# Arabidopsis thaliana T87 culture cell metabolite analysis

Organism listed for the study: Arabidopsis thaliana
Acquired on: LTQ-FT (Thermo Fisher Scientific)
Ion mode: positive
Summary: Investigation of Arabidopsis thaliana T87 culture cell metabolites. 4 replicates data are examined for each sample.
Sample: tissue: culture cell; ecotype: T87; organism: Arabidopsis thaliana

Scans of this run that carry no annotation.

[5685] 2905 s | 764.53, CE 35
peakList <- data.frame(mz = c(585.43, 567.41, 335.34, 729.28, 493.36, 307.29),
  intensity = c(100, 15, 7, 6, 4, 3))

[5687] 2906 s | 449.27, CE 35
peakList <- data.frame(mz = c(337.31, 431.09, 169.12, 263.33, 245.26, 187.10),
  intensity = c(100, 42, 6, 5, 4, 3))

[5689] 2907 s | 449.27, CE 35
peakList <- data.frame(mz = c(337.23, 431.04, 169.13, 245.31, 263.31, 186.96),
  intensity = c(100, 44, 6, 5, 4, 2))

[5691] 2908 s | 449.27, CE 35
peakList <- data.frame(mz = c(337.28, 431.04, 169.00, 263.21, 245.33, 187.11, 338.41),
  intensity = c(100, 46, 6, 5, 4, 2, 2))

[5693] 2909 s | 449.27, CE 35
peakList <- data.frame(mz = c(337.19, 431.00, 169.02, 263.18, 245.37, 338.27),
  intensity = c(100, 42, 6, 5, 5, 4))

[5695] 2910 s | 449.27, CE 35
peakList <- data.frame(mz = c(337.26, 431.05, 245.23, 169.03, 263.26, 338.32),
  intensity = c(100, 41, 5, 4, 4, 3))

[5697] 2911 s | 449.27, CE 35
peakList <- data.frame(mz = c(337.27, 431.00, 169.04, 245.35, 263.30, 338.34, 187.02),
  intensity = c(100, 43, 6, 4, 3, 3, 2))

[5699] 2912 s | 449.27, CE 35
peakList <- data.frame(mz = c(337.28, 430.99, 169.04, 245.31, 263.21, 187.12),
  intensity = c(100, 39, 5, 4, 4, 3))

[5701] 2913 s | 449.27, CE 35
peakList <- data.frame(mz = c(337.25, 431.02, 169.04, 245.29, 263.33, 186.95),
  intensity = c(100, 42, 6, 5, 5, 2))

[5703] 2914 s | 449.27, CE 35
peakList <- data.frame(mz = c(337.29, 431.02, 169.10, 263.31, 245.23, 187.07),
  intensity = c(100, 39, 5, 5, 4, 2))

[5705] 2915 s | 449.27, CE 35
peakList <- data.frame(mz = c(337.20, 431.04, 169.11, 245.19, 263.26, 187.06),
  intensity = c(100, 43, 5, 5, 4, 3))

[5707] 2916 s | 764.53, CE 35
peakList <- data.frame(mz = c(585.40, 567.40, 493.48, 729.25, 335.29, 307.32, 475.43),
  intensity = c(100, 17, 5, 4, 4, 3, 2))

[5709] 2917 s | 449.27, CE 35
peakList <- data.frame(mz = c(337.27, 431.04, 169.01, 263.30, 245.24, 186.94, 338.29),
  intensity = c(100, 42, 5, 5, 5, 3, 3))

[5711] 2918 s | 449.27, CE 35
peakList <- data.frame(mz = c(337.25, 430.99, 169.07, 263.27, 245.26, 338.42, 187.01),
  intensity = c(100, 42, 5, 4, 4, 2, 2))

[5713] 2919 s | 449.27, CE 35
peakList <- data.frame(mz = c(337.23, 431.02, 169.13, 245.27, 263.24, 187.03),
  intensity = c(100, 39, 6, 4, 3, 3))

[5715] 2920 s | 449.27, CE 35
peakList <- data.frame(mz = c(337.27, 431.01, 169.09, 245.27, 263.19, 187.08),
  intensity = c(100, 42, 5, 4, 3, 3))

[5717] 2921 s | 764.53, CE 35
peakList <- data.frame(mz = c(585.36, 567.44, 335.36, 729.23, 307.32, 493.33),
  intensity = c(100, 14, 7, 4, 3, 2))

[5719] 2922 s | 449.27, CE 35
peakList <- data.frame(mz = c(337.26, 431.04, 169.03, 245.28, 263.24, 187.11),
  intensity = c(100, 43, 5, 4, 4, 3))

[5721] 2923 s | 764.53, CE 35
peakList <- data.frame(mz = c(585.38, 567.42, 729.31, 335.24, 493.34, 307.24, 475.32, 333.22),
  intensity = c(100, 14, 4, 4, 3, 3, 3, 2))

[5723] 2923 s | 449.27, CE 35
peakList <- data.frame(mz = c(337.25, 431.03, 169.03, 263.23, 245.31),
  intensity = c(100, 40, 6, 4, 4))

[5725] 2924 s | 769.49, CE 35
peakList <- data.frame(mz = c(491.25, 519.24, 492.30, 520.26),
  intensity = c(100, 52, 25, 9))

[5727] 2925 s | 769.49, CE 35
peakList <- data.frame(mz = c(491.24, 519.32, 492.26, 520.31),
  intensity = c(100, 39, 19, 10))

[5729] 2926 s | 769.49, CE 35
peakList <- data.frame(mz = c(491.25, 519.35, 492.38, 520.31),
  intensity = c(100, 42, 20, 11))

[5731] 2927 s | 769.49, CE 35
peakList <- data.frame(mz = c(491.23, 519.31, 492.27, 520.37),
  intensity = c(100, 43, 23, 13))

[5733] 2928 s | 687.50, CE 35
peakList <- data.frame(mz = c(575.45, 574.45, 573.41, 317.26, 668.39, 429.03, 619.13, 493.35, 430.07, 640.65),
  intensity = c(100, 59, 36, 5, 3, 3, 3, 3, 2, 2))

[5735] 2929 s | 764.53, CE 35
peakList <- data.frame(mz = c(585.35, 567.53, 729.32, 335.33, 307.31, 493.41),
  intensity = c(100, 17, 6, 5, 3, 3))

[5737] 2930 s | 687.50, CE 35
peakList <- data.frame(mz = c(575.41, 574.45, 573.45, 317.35, 429.95, 318.35, 493.27, 428.91, 313.21),
  intensity = c(100, 63, 46, 6, 4, 3, 3, 3, 3))

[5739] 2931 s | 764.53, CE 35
peakList <- data.frame(mz = c(585.40, 567.40, 729.31, 335.32, 307.26, 475.42, 493.44),
  intensity = c(100, 14, 6, 5, 3, 2, 2))

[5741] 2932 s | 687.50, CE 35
peakList <- data.frame(mz = c(575.44, 573.45, 574.48, 493.31, 317.23, 430.19, 668.23, 667.30, 318.40, 641.27),
  intensity = c(100, 68, 58, 4, 4, 3, 3, 2, 2, 2))

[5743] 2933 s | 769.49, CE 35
peakList <- data.frame(mz = c(491.29, 519.30, 492.40, 520.29),
  intensity = c(100, 43, 23, 8))

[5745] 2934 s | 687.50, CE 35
peakList <- data.frame(mz = c(575.38, 574.40, 573.42, 317.37, 430.09, 667.33, 668.23, 313.35, 431.02, 345.02),
  intensity = c(100, 71, 62, 8, 4, 3, 3, 3, 3, 3))

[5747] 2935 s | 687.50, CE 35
peakList <- data.frame(mz = c(575.54, 574.46, 573.47, 317.25, 429.16, 667.40, 430.22, 493.46, 313.40, 668.27),
  intensity = c(100, 65, 43, 4, 3, 3, 3, 2, 2, 2))

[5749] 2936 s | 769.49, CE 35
peakList <- data.frame(mz = c(491.24, 519.31, 492.32, 520.40),
  intensity = c(100, 38, 21, 10))

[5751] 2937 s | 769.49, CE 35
peakList <- data.frame(mz = c(491.30, 519.28, 492.25, 520.34, 588.39),
  intensity = c(100, 42, 23, 11, 2))

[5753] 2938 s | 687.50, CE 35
peakList <- data.frame(mz = c(575.43, 574.45, 573.41, 429.12, 345.07, 317.38, 668.32, 313.47, 431.08, 506.59),
  intensity = c(100, 73, 51, 4, 4, 3, 3, 3, 3, 3))

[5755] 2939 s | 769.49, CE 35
peakList <- data.frame(mz = c(491.24, 519.26, 492.36, 520.28),
  intensity = c(100, 43, 20, 10))

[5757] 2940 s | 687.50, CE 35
peakList <- data.frame(mz = c(575.43, 574.47, 573.45, 317.45, 668.35, 430.14, 667.25, 345.20, 313.28, 506.87),
  intensity = c(100, 63, 53, 5, 5, 3, 3, 3, 3, 2))

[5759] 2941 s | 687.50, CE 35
peakList <- data.frame(mz = c(575.44, 574.42, 573.43, 317.21, 345.22, 668.30, 667.40, 430.09, 429.09, 670.02),
  intensity = c(100, 64, 57, 6, 5, 3, 3, 2, 2, 2))

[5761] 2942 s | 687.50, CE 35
peakList <- data.frame(mz = c(575.41, 574.42, 573.41, 317.34, 668.42, 345.07, 429.89, 506.67, 669.46, 667.35),
  intensity = c(100, 78, 53, 8, 5, 5, 4, 3, 2, 2))

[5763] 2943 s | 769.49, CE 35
peakList <- data.frame(mz = c(491.29, 519.28, 492.28, 520.24),
  intensity = c(100, 40, 24, 10))

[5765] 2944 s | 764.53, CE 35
peakList <- data.frame(mz = c(585.36, 567.48, 335.34, 493.47, 729.41, 475.44, 307.26, 511.30),
  intensity = c(100, 16, 5, 4, 4, 3, 3, 2))

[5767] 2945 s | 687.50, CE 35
peakList <- data.frame(mz = c(575.53, 573.45, 574.45, 317.24, 668.40, 344.97, 667.36, 431.15, 318.22, 430.04),
  intensity = c(100, 65, 65, 6, 4, 4, 4, 3, 3, 3))

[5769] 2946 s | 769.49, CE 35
peakList <- data.frame(mz = c(491.28, 519.30, 492.27, 520.33),
  intensity = c(100, 42, 22, 9))

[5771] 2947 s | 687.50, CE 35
peakList <- data.frame(mz = c(575.42, 574.43, 573.43, 429.98, 317.33, 345.24),
  intensity = c(100, 59, 45, 3, 3, 2))

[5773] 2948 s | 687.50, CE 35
peakList <- data.frame(mz = c(575.42, 574.42, 573.45, 317.34, 668.43, 430.02, 640.69, 318.41, 667.38, 345.15),
  intensity = c(100, 66, 55, 5, 4, 3, 3, 3, 2, 2))

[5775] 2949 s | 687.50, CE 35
peakList <- data.frame(mz = c(575.40, 574.41, 573.38, 317.34, 668.49, 429.99, 667.43, 640.60),
  intensity = c(100, 77, 48, 7, 3, 2, 2, 2))

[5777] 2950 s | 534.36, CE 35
peakList <- data.frame(mz = c(499.22, 355.14, 515.21, 516.89, 516.21, 337.25, 263.26, 245.39),
  intensity = c(100, 91, 35, 31, 18, 15, 7, 4))

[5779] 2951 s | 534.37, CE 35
peakList <- data.frame(mz = c(499.30, 355.14, 516.69, 515.16, 337.28, 263.21, 515.81),
  intensity = c(100, 82, 41, 20, 12, 7, 3))

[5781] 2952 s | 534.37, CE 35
peakList <- data.frame(mz = c(499.23, 355.08, 516.80, 515.22, 337.30, 263.23, 515.97, 245.19),
  intensity = c(100, 93, 45, 18, 14, 6, 4, 3))

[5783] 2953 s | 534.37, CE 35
peakList <- data.frame(mz = c(499.28, 355.09, 516.82, 337.36, 515.20, 263.23, 515.88, 245.27),
  intensity = c(100, 90, 40, 13, 12, 8, 3, 2))

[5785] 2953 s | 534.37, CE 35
peakList <- data.frame(mz = c(499.24, 355.08, 516.73, 337.38, 515.22, 263.25, 245.19, 515.92),
  intensity = c(100, 89, 43, 15, 11, 7, 4, 2))

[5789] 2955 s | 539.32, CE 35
peakList <- data.frame(mz = c(259.02, 203.06, 377.28, 184.98, 521.19, 359.38, 378.21, 365.10, 472.69, 260.14),
  intensity = c(100, 59, 40, 16, 11, 7, 6, 6, 6, 5))

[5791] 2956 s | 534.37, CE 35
peakList <- data.frame(mz = c(499.19, 355.12, 516.91, 337.28, 516.28, 515.21, 263.22, 245.19),
  intensity = c(100, 85, 24, 13, 12, 8, 7, 3))

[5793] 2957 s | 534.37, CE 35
peakList <- data.frame(mz = c(499.28, 355.09, 516.73, 337.24, 515.15, 263.25, 516.03, 245.28),
  intensity = c(100, 86, 32, 13, 8, 7, 5, 2))

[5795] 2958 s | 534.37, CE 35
peakList <- data.frame(mz = c(499.20, 355.10, 516.91, 516.30, 337.34, 515.24, 263.19, 245.26),
  intensity = c(100, 90, 26, 14, 13, 10, 8, 4))

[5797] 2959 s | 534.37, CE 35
peakList <- data.frame(mz = c(499.21, 355.07, 516.69, 337.28, 263.22, 515.17, 245.33, 515.94),
  intensity = c(100, 92, 39, 13, 10, 8, 3, 2))

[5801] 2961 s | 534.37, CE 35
peakList <- data.frame(mz = c(499.20, 355.10, 516.74, 337.40, 263.30, 515.26, 245.26),
  intensity = c(100, 91, 39, 12, 9, 9, 3))

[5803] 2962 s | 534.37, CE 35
peakList <- data.frame(mz = c(499.19, 355.13, 516.87, 515.24, 337.24, 263.17, 245.21, 516.03),
  intensity = c(100, 95, 36, 14, 13, 7, 4, 3))

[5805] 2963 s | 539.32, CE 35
peakList <- data.frame(mz = c(259.15, 203.16, 377.33, 185.09, 260.14, 279.26, 425.31, 521.56, 378.46, 277.13),
  intensity = c(100, 93, 77, 33, 33, 20, 17, 11, 9, 8))

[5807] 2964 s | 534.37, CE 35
peakList <- data.frame(mz = c(499.25, 355.09, 516.79, 515.13, 337.28, 263.21, 245.32),
  intensity = c(100, 93, 44, 15, 12, 8, 3))

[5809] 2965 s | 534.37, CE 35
peakList <- data.frame(mz = c(499.17, 355.05, 516.63, 515.21, 337.29, 263.19, 245.33),
  intensity = c(100, 91, 45, 18, 13, 9, 3))

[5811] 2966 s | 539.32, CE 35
peakList <- data.frame(mz = c(259.21, 202.99, 377.22, 521.34, 185.04, 378.19, 425.28, 279.33, 503.08, 493.06),
  intensity = c(100, 94, 66, 57, 30, 23, 21, 19, 19, 16))

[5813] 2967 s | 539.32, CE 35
peakList <- data.frame(mz = c(259.36, 203.05, 377.22, 425.26, 185.00, 522.39, 520.89, 363.26, 467.58, 523.25),
  intensity = c(100, 93, 79, 52, 34, 27, 23, 21, 18, 18))

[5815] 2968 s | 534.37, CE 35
peakList <- data.frame(mz = c(499.22, 355.07, 515.23, 516.95, 516.28, 337.27, 263.32, 245.22),
  intensity = c(100, 91, 41, 30, 26, 14, 8, 4))

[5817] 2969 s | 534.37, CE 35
peakList <- data.frame(mz = c(499.20, 355.15, 515.22, 516.93, 516.26, 337.34, 263.24, 245.31, 403.21),
  intensity = c(100, 85, 47, 30, 26, 14, 5, 2, 2))

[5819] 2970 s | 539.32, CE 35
peakList <- data.frame(mz = c(203.07, 259.16, 521.14, 425.10, 377.26, 185.12, 522.21, 493.47, 287.33, 498.42),
  intensity = c(100, 62, 34, 33, 33, 28, 23, 21, 18, 17))

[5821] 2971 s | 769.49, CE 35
peakList <- data.frame(mz = c(491.22, 519.28, 492.23, 520.36),
  intensity = c(100, 43, 23, 11))

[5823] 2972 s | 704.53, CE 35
peakList <- data.frame(mz = c(575.46, 573.43, 574.42, 685.15, 687.21, 686.22, 684.50),
  intensity = c(100, 45, 40, 39, 33, 26, 11))

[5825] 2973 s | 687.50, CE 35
peakList <- data.frame(mz = c(575.44, 574.46, 573.45, 317.23, 667.44, 318.32, 430.10, 668.47, 640.65, 669.46),
  intensity = c(100, 62, 43, 6, 3, 3, 3, 3, 3, 2))

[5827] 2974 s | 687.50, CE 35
peakList <- data.frame(mz = c(575.38, 574.37, 573.38, 317.27, 667.44, 431.07, 429.07, 429.90, 313.39),
  intensity = c(100, 70, 55, 6, 4, 3, 2, 2, 2))

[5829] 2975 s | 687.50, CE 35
peakList <- data.frame(mz = c(575.40, 574.45, 573.44, 317.37, 428.95, 430.15, 313.44, 430.98, 318.31, 407.14),
  intensity = c(100, 76, 56, 8, 4, 4, 4, 4, 3, 3))

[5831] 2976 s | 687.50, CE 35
peakList <- data.frame(mz = c(575.52, 574.47, 573.49, 317.31, 641.37, 667.29, 430.15, 627.31, 318.36, 429.09),
  intensity = c(100, 65, 42, 5, 3, 3, 3, 2, 2, 2))

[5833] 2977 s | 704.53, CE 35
peakList <- data.frame(mz = c(575.44, 573.46, 685.14, 687.02, 574.50, 686.10, 684.49, 491.38),
  intensity = c(100, 64, 51, 49, 41, 31, 14, 2))

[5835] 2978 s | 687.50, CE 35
peakList <- data.frame(mz = c(575.44, 574.46, 573.42, 317.33, 668.25, 430.10, 429.07),
  intensity = c(100, 56, 56, 6, 4, 3, 2))

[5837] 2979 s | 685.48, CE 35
peakList <- data.frame(mz = c(573.41, 625.25, 317.33, 429.01, 667.26, 341.07, 626.52, 571.30, 355.13, 574.41),
  intensity = c(100, 8, 8, 6, 5, 4, 3, 3, 2, 2))

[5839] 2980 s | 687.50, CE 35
peakList <- data.frame(mz = c(575.51, 574.44, 573.46, 317.27, 430.10, 431.06, 625.28, 669.56, 667.36, 668.50),
  intensity = c(100, 65, 60, 6, 4, 3, 3, 3, 3, 2))

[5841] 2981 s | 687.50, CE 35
peakList <- data.frame(mz = c(575.39, 574.42, 573.44, 317.23, 429.98, 625.28, 669.25, 318.30, 667.20, 668.23),
  intensity = c(100, 65, 63, 5, 4, 3, 2, 2, 2, 2))

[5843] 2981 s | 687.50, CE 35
peakList <- data.frame(mz = c(575.43, 574.45, 573.40, 317.30, 430.05, 667.31, 428.97, 318.37),
  intensity = c(100, 67, 52, 6, 3, 3, 2, 2))

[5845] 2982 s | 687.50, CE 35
peakList <- data.frame(mz = c(575.39, 574.43, 573.46, 317.40, 668.26, 669.36, 667.19, 640.54, 429.99, 428.89),
  intensity = c(100, 73, 66, 7, 4, 4, 3, 3, 3, 2))

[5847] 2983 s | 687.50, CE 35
peakList <- data.frame(mz = c(575.43, 574.42, 573.44, 317.38, 430.03, 429.06, 318.38, 625.34, 667.44, 641.01),
  intensity = c(100, 63, 63, 7, 3, 3, 3, 3, 3, 2))

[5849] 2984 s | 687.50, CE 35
peakList <- data.frame(mz = c(575.41, 574.45, 573.41, 317.34, 667.51, 429.17, 313.36, 431.00, 318.43, 430.03),
  intensity = c(100, 70, 51, 6, 4, 3, 3, 2, 2, 2))

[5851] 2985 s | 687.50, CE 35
peakList <- data.frame(mz = c(575.51, 574.45, 573.44, 317.29, 431.15, 430.18),
  intensity = c(100, 59, 33, 4, 2, 2))

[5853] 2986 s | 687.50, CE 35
peakList <- data.frame(mz = c(575.49, 574.43, 573.39, 317.38, 572.78, 625.48, 653.24),
  intensity = c(100, 59, 26, 4, 3, 3, 2))

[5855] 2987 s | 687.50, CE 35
peakList <- data.frame(mz = c(575.46, 574.48, 573.44, 317.23, 430.16, 668.38, 641.17, 318.25, 431.10, 667.27),
  intensity = c(100, 60, 57, 6, 3, 3, 3, 3, 2, 2))

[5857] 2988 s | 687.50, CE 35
peakList <- data.frame(mz = c(575.43, 574.47, 573.43, 317.24, 667.76, 429.18, 430.14, 430.99, 669.21, 318.26),
  intensity = c(100, 73, 69, 8, 3, 3, 3, 3, 3, 2))

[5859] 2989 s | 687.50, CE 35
peakList <- data.frame(mz = c(575.40, 574.46, 573.40, 317.35, 430.05, 429.00, 668.44, 667.42),
  intensity = c(100, 70, 66, 8, 5, 3, 3, 2))

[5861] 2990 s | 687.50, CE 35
peakList <- data.frame(mz = c(575.49, 574.39, 573.44, 317.44, 430.08, 668.35, 667.22, 407.21),
  intensity = c(100, 56, 49, 4, 4, 3, 3, 2))

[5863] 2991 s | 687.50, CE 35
peakList <- data.frame(mz = c(575.36, 573.38, 574.40, 317.37, 667.40, 429.98),
  intensity = c(100, 64, 62, 5, 3, 3))

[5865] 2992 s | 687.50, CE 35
peakList <- data.frame(mz = c(575.38, 574.41, 573.38, 317.29, 318.16, 640.86, 667.19, 429.02, 430.06),
  intensity = c(100, 58, 50, 5, 3, 2, 2, 2, 2))

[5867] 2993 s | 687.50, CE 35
peakList <- data.frame(mz = c(575.42, 574.39, 573.48, 317.30, 430.09, 318.32, 668.45, 431.06, 641.49, 639.26),
  intensity = c(100, 77, 65, 6, 4, 4, 3, 3, 2, 2))

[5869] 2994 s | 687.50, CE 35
peakList <- data.frame(mz = c(575.37, 574.42, 573.41, 317.27, 429.02, 668.31, 667.33, 431.07, 641.03, 603.23),
  intensity = c(100, 61, 57, 7, 3, 3, 3, 3, 2, 2))

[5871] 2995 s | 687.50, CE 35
peakList <- data.frame(mz = c(575.44, 574.49, 573.46, 317.24, 603.36, 640.51, 318.24, 667.24),
  intensity = c(100, 62, 57, 7, 4, 3, 2, 2))

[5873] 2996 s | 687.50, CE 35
peakList <- data.frame(mz = c(575.54, 574.54, 573.43, 603.33, 317.27, 668.26, 431.16, 640.61, 430.19, 318.30),
  intensity = c(100, 78, 49, 6, 4, 3, 3, 3, 2, 2))

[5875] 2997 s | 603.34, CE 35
peakList <- data.frame(mz = c(423.25, 441.32, 424.26, 442.28, 555.28, 556.34, 277.24),
  intensity = c(100, 78, 20, 18, 6, 3, 3))

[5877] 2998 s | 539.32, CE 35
peakList <- data.frame(mz = c(377.29, 425.32, 259.14, 185.21, 521.24, 524.34, 520.40, 327.09, 378.22, 287.20),
  intensity = c(100, 59, 53, 43, 34, 18, 16, 16, 15, 15))

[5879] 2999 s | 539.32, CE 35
peakList <- data.frame(mz = c(377.27, 521.29, 378.36, 185.05, 522.57, 258.97, 465.09, 471.29, 278.81, 287.15),
  intensity = c(100, 72, 48, 38, 38, 30, 28, 20, 17, 15))

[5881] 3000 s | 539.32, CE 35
peakList <- data.frame(mz = c(377.23, 184.99, 259.06, 521.24, 520.03, 425.20, 331.22, 378.29, 259.94, 454.05),
  intensity = c(100, 80, 67, 40, 28, 28, 27, 25, 19, 19))

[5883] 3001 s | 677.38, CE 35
peakList <- data.frame(mz = c(353.14, 497.23, 658.85, 657.17, 659.75, 537.45, 675.49, 452.37, 657.84, 635.14),
  intensity = c(100, 96, 82, 45, 42, 35, 30, 27, 26, 26))

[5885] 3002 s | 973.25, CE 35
peakList <- data.frame(mz = c(922.11, 925.57, 932.60, 938.09, 889.38, 908.44, 714.31, 911.30, 717.13, 953.76),
  intensity = c(100, 58, 40, 34, 33, 31, 30, 28, 27, 27))

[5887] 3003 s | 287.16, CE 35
peakList <- data.frame(mz = c(244.87, 265.61, 245.99, 274.33, 267.57, 266.74, 275.29, 207.70, 264.90, 198.18),
  intensity = c(100, 67, 66, 25, 23, 22, 21, 20, 19, 13))
